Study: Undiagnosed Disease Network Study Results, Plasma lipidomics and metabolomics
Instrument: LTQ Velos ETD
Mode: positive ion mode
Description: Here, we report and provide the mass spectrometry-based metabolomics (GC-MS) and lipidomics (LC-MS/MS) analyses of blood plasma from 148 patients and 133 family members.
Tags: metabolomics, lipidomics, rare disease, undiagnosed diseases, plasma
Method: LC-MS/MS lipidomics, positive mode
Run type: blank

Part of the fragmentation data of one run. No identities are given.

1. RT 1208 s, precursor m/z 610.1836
- (355.0713 1000)
- (356.0714 598)
- (221.0852 425)
- (285.0106 277)
- (149.0454 251)
- (281.0522 246)
- (299.0628 173)
- (400.9860 154)
- (357.0684 150)
- (239.0959 131)

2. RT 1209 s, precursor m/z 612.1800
- (357.0679 1000)
- (355.0704 688)
- (356.0708 500)
- (221.0846 367)
- (149.0450 246)
- (285.0099 202)
- (281.0515 196)
- (402.9830 168)
- (287.0068 144)
- (299.0618 140)

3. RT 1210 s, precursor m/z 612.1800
- (357.0530 1000)
- (355.0596 715)
- (356.0578 599)
- (579.1299 68)
- (221.0698 62)
- (281.0489 54)
- (373.0416 43)
- (283.0521 38)
- (371.0871 34)
- (595.1034 32)

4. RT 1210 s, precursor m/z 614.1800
- (357.0680 1000)
- (359.0658 544)
- (358.0687 504)
- (356.0709 306)
- (223.0812 248)
- (221.0846 228)
- (149.0450 214)
- (287.0072 205)
- (355.0704 202)
- (283.0487 163)

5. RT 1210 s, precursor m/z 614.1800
- (357.0057 1000)
- (358.9909 571)
- (357.9953 539)
- (356.0278 341)
- (354.9987 224)
- (581.0410 70)
- (283.0092 51)
- (223.0586 40)
- (373.0724 38)
- (221.0273 34)

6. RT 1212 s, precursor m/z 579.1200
- (356.9987 1000)
- (491.0385 514)
- (416.9211 502)
- (300.9101 450)
- (356.0457 416)
- (221.1530 376)
- (354.9970 364)
- (414.9146 363)
- (281.1281 306)
- (239.0687 259)

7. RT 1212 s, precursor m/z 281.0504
- (263.3289 1000)
- (137.0723 248)
- (207.1903 207)
- (245.2650 163)
- (105.1007 113)
- (149.0720 103)
- (219.8399 75)
- (163.1584 73)
- (257.2349 64)
- (123.0971 52)

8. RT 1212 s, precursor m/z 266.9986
- (176.1404 1000)
- (249.2368 677)
- (169.0896 667)
- (128.9139 655)
- (225.0526 402)
- (248.1510 381)
- (239.1629 375)
- (206.1568 344)
- (69.0243 278)
- (154.9001 205)

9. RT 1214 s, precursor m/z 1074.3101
- (1039.0847 1000)
- (355.0609 714)
- (431.1746 284)
- (505.1799 264)
- (503.1124 259)
- (356.0983 243)
- (429.0201 243)
- (341.0800 237)
- (281.0981 224)
- (1037.7330 211)

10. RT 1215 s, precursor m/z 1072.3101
- (1037.2126 1000)
- (355.1582 875)
- (429.0818 701)
- (503.1383 537)
- (281.1371 469)
- (1036.0670 303)
- (341.0015 281)
- (445.1419 222)
- (371.1078 222)
- (285.0928 137)

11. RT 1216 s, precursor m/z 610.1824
- (355.0700 1000)
- (221.0844 302)
- (285.0098 212)
- (281.0513 184)
- (149.0449 160)
- (400.9844 144)
- (299.0617 143)
- (415.0370 111)
- (266.9991 97)
- (239.0951 96)

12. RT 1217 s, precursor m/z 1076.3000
- (1041.1661 1000)
- (356.1393 524)
- (357.0764 497)
- (1040.4800 297)
- (431.1643 277)
- (504.1030 265)
- (429.2739 233)
- (358.2385 213)
- (281.0952 191)
- (342.2186 183)
